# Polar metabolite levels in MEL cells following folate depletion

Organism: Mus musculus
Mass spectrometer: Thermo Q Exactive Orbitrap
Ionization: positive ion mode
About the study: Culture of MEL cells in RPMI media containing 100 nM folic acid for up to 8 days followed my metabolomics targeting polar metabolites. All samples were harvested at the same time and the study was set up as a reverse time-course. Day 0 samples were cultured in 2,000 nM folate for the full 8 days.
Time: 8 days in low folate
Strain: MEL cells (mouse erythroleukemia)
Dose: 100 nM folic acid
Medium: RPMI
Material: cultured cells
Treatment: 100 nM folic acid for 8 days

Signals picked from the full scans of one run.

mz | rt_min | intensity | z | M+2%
247.166 | 14.32 | 9.1e4 | - | -
219.109 | 14.34 | 5.8e5 | - | -
371.212 | 14.34 | 3.9e5 | 1 | -
219.083 | 14.34 | 3.5e5 | - | -
210.196 | 14.34 | 2.0e5 | - | -
141.139 | 14.34 | 1.9e5 | - | -
580.956 | 14.34 | 1.9e5 | - | -
393.194 | 14.34 | 1.5e5 | 1 | -
213.075 | 14.34 | 1.4e5 | - | -
254.092 | 14.34 | 1.4e5 | - | -
558.986 | 14.34 | 1.3e5 | - | -
235.098 | 14.34 | 9.5e4 | - | -
91.743 | 14.34 | 8.7e4 | - | -
237.080 | 14.34 | 7.2e4 | - | -
179.090 | 14.34 | 6.7e4 | - | -
112.087 | 14.37 | 5.4e5 | - | -
386.206 | 14.37 | 5.1e5 | 1 | -
70.065 | 14.37 | 5.0e5 | - | -
158.092 | 14.37 | 4.9e5 | - | -
145.108 | 14.37 | 4.1e5 | - | -
173.103 | 14.37 | 3.5e5 | - | -
116.071 | 14.37 | 3.1e5 | - | -
129.113 | 14.37 | 2.5e5 | - | -
174.088 | 14.37 | 2.1e5 | - | -
238.115 | 14.37 | 1.9e5 | - | -
148.108 | 14.37 | 1.8e5 | - | -
359.238 | 14.37 | 1.7e5 | - | -
136.103 | 14.37 | 1.6e5 | - | -
157.108 | 14.37 | 9.1e4 | - | -
415.176 | 14.37 | 6.5e4 | - | -
371.200 | 14.37 | 5.4e4 | - | -
381.220 | 14.37 | 5.3e4 | - | -
184.124 | 14.39 | 4.9e5 | - | -
245.233 | 14.39 | 2.0e5 | - | -
428.036 | 14.39 | 1.9e5 | 1 | -
184.130 | 14.39 | 1.5e5 | - | -
292.197 | 14.39 | 7.3e4 | - | -
241.064 | 14.39 | 5.6e4 | - | -
316.284 | 14.39 | 5.5e4 | - | -
177.123 | 14.41 | 4.6e5 | - | -
138.105 | 14.41 | 3.8e5 | - | -
714.893 | 14.41 | 2.2e5 | - | -
175.182 | 14.41 | 2.0e5 | - | -
175.132 | 14.41 | 1.4e5 | - | -
177.119 | 14.41 | 1.2e5 | - | -
207.109 | 14.41 | 9.4e4 | - | -
391.052 | 14.41 | 8.7e4 | - | -
73.063 | 14.44 | 6.3e4 | - | -
779.427 | 14.46 | 2.3e5 | - | -
175.057 | 14.46 | 1.8e5 | - | -
128.082 | 14.46 | 1.1e5 | - | -
114.055 | 14.46 | 7.5e4 | - | -
186.149 | 14.49 | 7.6e4 | - | -
175.180 | 14.51 | 1.7e5 | - | -
714.393 | 14.51 | 1.1e5 | - | -
539.993 | 14.51 | 8.2e4 | - | -
100.112 | 14.51 | 5.4e4 | - | -
714.975 | 14.54 | 1.6e5 | - | -
240.142 | 14.54 | 5.5e4 | - | -
175.127 | 14.56 | 4.4e5 | - | -
779.701 | 14.56 | 1.2e5 | - | -
227.175 | 14.56 | 5.6e4 | - | -
184.181 | 14.59 | 3.8e5 | 1 | -
175.134 | 14.59 | 8.6e4 | - | -
175.196 | 14.59 | 8.6e4 | - | -
254.175 | 14.59 | 6.1e4 | - | -
237.196 | 14.59 | 5.8e4 | - | -
203.183 | 14.59 | 5.3e4 | - | -
160.181 | 14.59 | 5.2e4 | - | -
779.791 | 14.61 | 9.2e4 | - | -
142.123 | 14.61 | 5.6e4 | - | -
245.222 | 14.61 | 5.1e4 | - | -
714.477 | 14.64 | 1.3e5 | - | -
169.134 | 14.64 | 5.3e4 | - | -
182.165 | 14.66 | 1.9e5 | - | -
252.163 | 14.66 | 1.8e5 | 2 | -
714.559 | 14.66 | 1.7e5 | - | -
120.102 | 14.66 | 6.8e4 | - | -
151.096 | 14.66 | 6.4e4 | - | -
175.058 | 14.66 | 6.0e4 | - | -
175.131 | 14.66 | 5.7e4 | - | -
186.196 | 14.68 | 1.1e5 | - | -
340.268 | 14.76 | 6.5e4 | - | -
340.248 | 14.76 | 5.5e4 | - | -
779.609 | 14.78 | 7.5e4 | - | -
124.041 | 14.81 | 5.8e4 | - | -
241.154 | 14.81 | 5.8e4 | - | -
339.264 | 14.81 | 2.8e5 | - | -
175.113 | 14.83 | 8.5e4 | - | -
158.118 | 14.83 | 5.9e4 | - | -
155.107 | 14.83 | 5.4e4 | - | -
156.077 | 14.86 | 8.7e4 | - | -
180.087 | 14.86 | 7.3e4 | - | -
247.165 | 14.86 | 6.8e4 | - | -
171.186 | 14.86 | 5.3e4 | - | -
714.477 | 14.88 | 1.0e5 | - | -
779.699 | 14.96 | 5.7e4 | - | -
156.150 | 15.03 | 6.8e4 | - | -
154.044 | 15.06 | 2.9e5 | - | -
779.519 | 15.06 | 9.9e4 | - | -
714.810 | 15.06 | 8.6e4 | - | -
779.427 | 15.16 | 6.4e4 | - | -
124.041 | 15.19 | 5.2e4 | - | -
714.811 | 15.21 | 6.6e4 | - | -
164.067 | 15.24 | 1.3e5 | - | -
141.051 | 15.24 | 7.5e4 | - | -
228.232 | 15.24 | 6.2e4 | - | -
128.071 | 15.26 | 5.3e4 | - | -
87.092 | 15.36 | 7.1e4 | - | -
150.112 | 15.39 | 8.4e4 | - | -
714.560 | 15.39 | 7.4e4 | 3 | -
124.041 | 15.46 | 5.4e4 | - | -
257.933 | 15.49 | 6.5e4 | - | -
217.191 | 15.59 | 7.9e4 | - | -
198.112 | 15.59 | 5.3e4 | - | -
714.643 | 15.66 | 5.2e4 | - | -
116.045 | 15.76 | 8.6e4 | - | -
124.041 | 15.76 | 5.5e4 | - | -
176.139 | 16.17 | 6.6e4 | - | -
396.394 | 16.24 | 5.1e4 | - | -
166.046 | 16.24 | 5.1e4 | - | -
270.148 | 16.29 | 6.4e4 | - | -
124.041 | 16.70 | 5.5e4 | - | -
257.153 | 16.85 | 6.8e4 | - | -
375.937 | 17.25 | 5.2e4 | - | -
346.982 | 17.42 | 7.0e4 | - | -
126.055 | 17.45 | 7.7e4 | - | -
90.091 | 17.50 | 9.1e4 | - | -
311.945 | 17.50 | 5.2e4 | 1 | -
221.017 | 17.73 | 5.4e4 | - | -
285.199 | 17.75 | 5.8e4 | - | -
155.990 | 17.83 | 6.9e4 | - | -
233.967 | 17.85 | 7.7e4 | - | -
197.017 | 17.88 | 1.8e5 | - | -
257.153 | 17.88 | 9.6e4 | - | -
297.960 | 17.88 | 5.4e4 | - | -
351.937 | 18.10 | 1.1e5 | - | -
198.001 | 18.18 | 1.3e5 | - | -
145.170 | 18.18 | 5.8e4 | - | -
125.071 | 18.21 | 1.4e5 | - | -
174.001 | 18.21 | 8.0e4 | - | -
143.040 | 18.23 | 5.9e5 | - | -
119.040 | 18.23 | 1.1e5 | - | -
102.013 | 18.23 | 8.6e4 | - | -
374.903 | 18.26 | 1.0e5 | - | -
273.960 | 18.38 | 9.5e4 | - | -
145.019 | 18.41 | 5.4e4 | - | -
181.939 | 18.53 | 8.7e4 | - | -
296.926 | 18.56 | 9.2e4 | - | -
144.138 | 18.58 | 8.9e4 | - | -
143.154 | 18.61 | 2.1e5 | - | -
185.165 | 18.61 | 7.5e4 | - | -
362.898 | 18.61 | 6.0e4 | - | -
147.168 | 18.66 | 2.4e5 | - | -
120.024 | 18.66 | 7.1e4 | - | -
218.949 | 18.66 | 6.8e4 | - | -
250.051 | 18.73 | 8.8e4 | - | -
215.223 | 18.76 | 8.1e4 | - | -
122.006 | 18.76 | 6.7e4 | - | -
140.971 | 18.81 | 6.1e5 | - | -
162.929 | 18.81 | 2.2e5 | - | -
130.958 | 18.83 | 5.0e5 | - | -
129.001 | 18.83 | 8.4e4 | - | -
74.060 | 18.83 | 5.7e4 | - | -
128.947 | 18.85 | 5.8e5 | - | -
939.745 | 18.85 | 5.8e4 | - | -
143.081 | 18.85 | 5.5e4 | - | -
186.944 | 18.88 | 3.0e5 | - | -
128.943 | 18.88 | 9.1e4 | - | -
91.742 | 18.88 | 8.9e4 | - | -
166.975 | 18.88 | 7.6e4 | - | -
184.920 | 18.88 | 6.2e4 | - | -
128.958 | 18.90 | 7.3e5 | - | -
268.893 | 18.90 | 2.5e5 | - | -
202.921 | 18.93 | 3.3e5 | - | -
308.885 | 18.93 | 1.9e5 | - | -
625.787 | 18.93 | 1.8e5 | - | -
140.068 | 18.93 | 1.3e5 | - | -
378.905 | 18.93 | 9.1e4 | - | -
678.783 | 18.93 | 8.5e4 | - | -
253.923 | 18.93 | 6.0e4 | - | -
526.831 | 18.93 | 5.5e4 | - | -
340.854 | 18.93 | 5.3e4 | - | -
478.835 | 18.93 | 5.2e4 | - | -
398.840 | 18.93 | 5.1e4 | - | -
128.992 | 18.95 | 3.7e5 | - | -
162.953 | 18.95 | 1.8e5 | - | -
464.844 | 18.95 | 1.3e5 | - | -
356.897 | 18.95 | 8.3e4 | - | -
274.787 | 18.95 | 6.9e4 | - | -
498.830 | 18.95 | 6.7e4 | - | -
352.900 | 18.95 | 5.9e4 | - | -
305.156 | 18.95 | 5.2e4 | - | -
234.929 | 18.97 | 4.1e5 | - | -
128.914 | 18.97 | 3.4e5 | - | -
75.100 | 18.97 | 2.8e5 | - | -
579.864 | 18.97 | 2.6e5 | - | -
613.339 | 18.97 | 2.6e5 | - | -
594.832 | 18.97 | 1.2e5 | - | -
274.890 | 18.97 | 1.2e5 | - | -
418.871 | 18.97 | 1.2e5 | - | -
542.821 | 18.97 | 1.2e5 | - | -
394.365 | 18.97 | 1.0e5 | - | -
433.882 | 18.97 | 6.8e4 | - | -
70.753 | 18.97 | 5.8e4 | - | -
128.943 | 19.00 | 3.2e5 | - | -
728.321 | 19.00 | 2.9e5 | - | -
717.330 | 19.00 | 2.6e5 | - | -
128.963 | 19.00 | 2.3e5 | - | -
91.743 | 19.00 | 2.2e5 | - | -
688.302 | 19.00 | 1.5e5 | - | -
261.130 | 19.00 | 1.1e5 | - | -
436.341 | 19.00 | 1.0e5 | - | -
436.356 | 19.00 | 1.0e5 | - | -
319.894 | 19.00 | 8.8e4 | - | -
275.030 | 19.00 | 7.6e4 | - | -
332.868 | 19.00 | 7.0e4 | - | -
334.865 | 19.00 | 6.2e4 | - | -
128.905 | 19.02 | 3.5e5 | - | -
510.850 | 19.02 | 1.8e5 | - | -
823.795 | 19.02 | 1.7e5 | - | -
622.357 | 19.02 | 1.5e5 | - | -
896.285 | 19.02 | 1.5e5 | - | -
890.709 | 19.02 | 1.2e5 | - | -
70.315 | 19.02 | 8.0e4 | - | -
292.920 | 19.02 | 6.7e4 | - | -
315.906 | 19.02 | 5.3e4 | - | -
554.814 | 19.04 | 3.3e5 | - | -
970.746 | 19.04 | 2.7e5 | - | -
316.920 | 19.04 | 2.2e5 | - | -
770.812 | 19.04 | 2.0e5 | - | -
750.802 | 19.04 | 1.7e5 | - | -
253.931 | 19.04 | 1.5e5 | - | -
509.348 | 19.04 | 1.5e5 | - | -
316.188 | 19.04 | 1.2e5 | - | -
70.754 | 19.04 | 1.1e5 | - | -
498.830 | 19.04 | 1.0e5 | - | -
359.895 | 19.04 | 8.2e4 | - | -
254.932 | 19.04 | 8.2e4 | - | -
414.374 | 19.04 | 7.5e4 | - | -
495.883 | 19.04 | 5.8e4 | - | -
340.898 | 19.05 | 7.2e4 | - | -
687.801 | 19.07 | 6.2e5 | - | -
234.908 | 19.07 | 5.7e5 | - | -
274.897 | 19.07 | 3.0e5 | - | -
888.738 | 19.07 | 2.9e5 | - | -
908.745 | 19.07 | 2.9e5 | - | -
128.945 | 19.07 | 2.7e5 | - | -
467.843 | 19.07 | 1.0e5 | - | -
356.856 | 19.07 | 9.2e4 | - | -
256.058 | 19.07 | 8.8e4 | - | -
291.640 | 19.07 | 6.5e4 | - | -
420.866 | 19.09 | 7.2e5 | - | -
667.792 | 19.09 | 5.3e5 | - | -
954.684 | 19.09 | 4.9e5 | - | -
709.783 | 19.09 | 4.5e5 | - | -
621.855 | 19.09 | 4.2e5 | - | -
910.721 | 19.09 | 3.9e5 | - | -
939.748 | 19.09 | 3.9e5 | - | -
106.971 | 19.09 | 3.6e5 | - | -
413.266 | 19.09 | 2.8e5 | - | -
312.907 | 19.09 | 2.7e5 | - | -
876.775 | 19.09 | 2.1e5 | - | -
801.312 | 19.09 | 2.0e5 | 2 | -
102.974 | 19.09 | 1.8e5 | - | -
467.357 | 19.09 | 1.4e5 | - | -
77.643 | 19.09 | 1.1e5 | - | -
524.836 | 19.09 | 8.6e4 | - | -
77.642 | 19.09 | 8.3e4 | - | -
400.903 | 19.09 | 8.2e4 | - | -
290.268 | 19.09 | 5.7e4 | - | -
374.857 | 19.10 | 1.8e5 | - | -
480.821 | 19.10 | 9.6e4 | - | -
442.900 | 19.12 | 7.3e5 | - | -
656.801 | 19.12 | 6.5e5 | - | -
771.783 | 19.12 | 5.9e5 | - | -
813.774 | 19.12 | 5.8e5 | - | -
950.738 | 19.12 | 5.6e5 | - | -
234.077 | 19.12 | 5.4e5 | - | -
932.702 | 19.12 | 5.1e5 | - | -
413.873 | 19.12 | 4.9e5 | - | -
781.303 | 19.12 | 4.3e5 | 2 | -
824.765 | 19.12 | 3.9e5 | - | -
812.303 | 19.12 | 3.7e5 | - | -
897.755 | 19.12 | 3.6e5 | - | -
655.329 | 19.12 | 3.1e5 | - | -
854.293 | 19.12 | 3.0e5 | - | -
700.766 | 19.12 | 3.0e5 | - | -
979.765 | 19.12 | 2.8e5 | - | -
532.832 | 19.12 | 2.4e5 | - | -
711.755 | 19.12 | 2.4e5 | - | -
845.275 | 19.12 | 2.2e5 | - | -
466.886 | 19.12 | 2.1e5 | - | -
941.719 | 19.12 | 2.1e5 | - | -
803.284 | 19.12 | 2.1e5 | - | -
593.330 | 19.12 | 2.1e5 | - | -
759.320 | 19.12 | 2.1e5 | - | -
537.874 | 19.12 | 1.8e5 | - | -
657.301 | 19.12 | 1.6e5 | - | -
72.758 | 19.12 | 1.6e5 | - | -
896.784 | 19.12 | 1.6e5 | - | -
616.813 | 19.12 | 1.5e5 | - | -
72.757 | 19.12 | 1.4e5 | - | -
972.720 | 19.12 | 1.3e5 | - | -
158.154 | 19.12 | 1.3e5 | - | -
531.329 | 19.12 | 1.3e5 | - | -
70.754 | 19.12 | 1.2e5 | - | -
261.130 | 19.12 | 1.1e5 | - | -
504.849 | 19.12 | 9.7e4 | - | -
126.055 | 19.12 | 9.1e4 | - | -
354.895 | 19.12 | 6.0e5 | - | -
422.884 | 19.12 | 1.2e5 | - | -
802.783 | 19.14 | 7.2e5 | - | -
393.863 | 19.14 | 6.8e5 | - | -
663.847 | 19.14 | 6.8e5 | - | -
605.791 | 19.14 | 6.8e5 | - | -
519.839 | 19.14 | 6.6e5 | - | -
842.801 | 19.14 | 6.4e5 | 1 | -
917.766 | 19.14 | 5.7e5 | - | -
594.802 | 19.14 | 5.1e5 | - | -
477.846 | 19.14 | 5.1e5 | - | -
740.784 | 19.14 | 4.7e5 | - | -
625.800 | 19.14 | 4.7e5 | - | -
855.764 | 19.14 | 4.6e5 | - | -
398.884 | 19.14 | 4.5e5 | - | -
926.784 | 19.14 | 4.2e5 | - | -
593.831 | 19.14 | 3.6e5 | - | -
770.312 | 19.14 | 3.5e5 | - | -
666.322 | 19.14 | 3.4e5 | 2 | -
697.321 | 19.14 | 3.4e5 | - | -
708.311 | 19.14 | 3.3e5 | - | -
360.877 | 19.14 | 3.3e5 | - | -
91.743 | 19.14 | 2.5e5 | - | -
919.738 | 19.14 | 2.1e5 | - | -
938.276 | 19.14 | 2.0e5 | - | -
542.320 | 19.14 | 2.0e5 | - | -
571.347 | 19.14 | 1.8e5 | - | -
487.366 | 19.14 | 1.7e5 | - | -
307.895 | 19.14 | 1.5e5 | - | -
79.647 | 19.14 | 1.2e5 | - | -
70.315 | 19.14 | 1.2e5 | - | -
75.199 | 19.14 | 1.2e5 | - | -
425.365 | 19.14 | 1.1e5 | - | -
394.365 | 19.14 | 1.0e5 | - | -
456.366 | 19.14 | 9.4e4 | - | -
360.889 | 19.14 | 9.2e4 | - | -
398.840 | 19.14 | 7.6e4 | - | -
462.877 | 19.14 | 6.9e4 | - | -
316.905 | 19.14 | 6.4e4 | - | -
464.856 | 19.14 | 1.6e5 | - | -
583.810 | 19.16 | 5.6e5 | - | -
465.886 | 19.16 | 4.6e5 | - | -
128.993 | 19.16 | 4.1e5 | - | -
686.330 | 19.16 | 3.8e5 | - | -
793.765 | 19.16 | 3.4e5 | - | -
602.348 | 19.16 | 3.2e5 | 2 | -
870.701 | 19.16 | 3.2e5 | - | -
644.338 | 19.16 | 3.2e5 | - | -
815.747 | 19.16 | 3.0e5 | - | -
837.727 | 19.16 | 2.8e5 | - | -
444.873 | 19.16 | 2.7e5 | - | -
865.285 | 19.16 | 2.7e5 | 2 | -
528.887 | 19.16 | 2.7e5 | - | -
835.756 | 19.16 | 2.7e5 | - | -
317.915 | 19.16 | 2.6e5 | - | -
234.902 | 19.16 | 2.4e5 | - | -
846.745 | 19.16 | 2.3e5 | - | -
615.311 | 19.16 | 1.6e5 | - | -
885.794 | 19.16 | 1.6e5 | - | -
498.356 | 19.16 | 1.4e5 | - | -
357.908 | 19.16 | 1.4e5 | - | -
531.815 | 19.16 | 1.3e5 | - | -
546.793 | 19.16 | 1.3e5 | - | -
274.890 | 19.16 | 1.2e5 | - | -
520.338 | 19.16 | 1.2e5 | - | -
75.200 | 19.16 | 1.2e5 | - | -
274.788 | 19.16 | 1.1e5 | - | -
446.813 | 19.16 | 1.1e5 | - | -
82.089 | 19.16 | 9.8e4 | - | -
434.857 | 19.16 | 7.3e4 | - | -
274.760 | 19.16 | 6.7e4 | - | -
292.920 | 19.16 | 6.7e4 | - | -
414.374 | 19.16 | 6.2e4 | - | -
487.867 | 19.17 | 5.0e5 | 1 | -
234.905 | 19.19 | 6.9e5 | - | -
937.775 | 19.19 | 6.4e5 | - | -
778.828 | 19.19 | 5.9e5 | - | -
948.765 | 19.19 | 5.7e5 | - | -
886.764 | 19.19 | 5.6e5 | - | -
990.757 | 19.19 | 5.6e5 | - | -
645.810 | 19.19 | 5.6e5 | - | -
487.842 | 19.19 | 5.1e5 | - | -
751.773 | 19.19 | 4.2e5 | - | -
675.338 | 19.19 | 4.1e5 | - | -
848.719 | 19.19 | 3.9e5 | - | -
509.850 | 19.19 | 3.6e5 | - | -
739.311 | 19.19 | 3.3e5 | - | -
404.886 | 19.19 | 3.3e5 | - | -
475.873 | 19.19 | 3.2e5 | - | -
579.865 | 19.19 | 3.0e5 | - | -
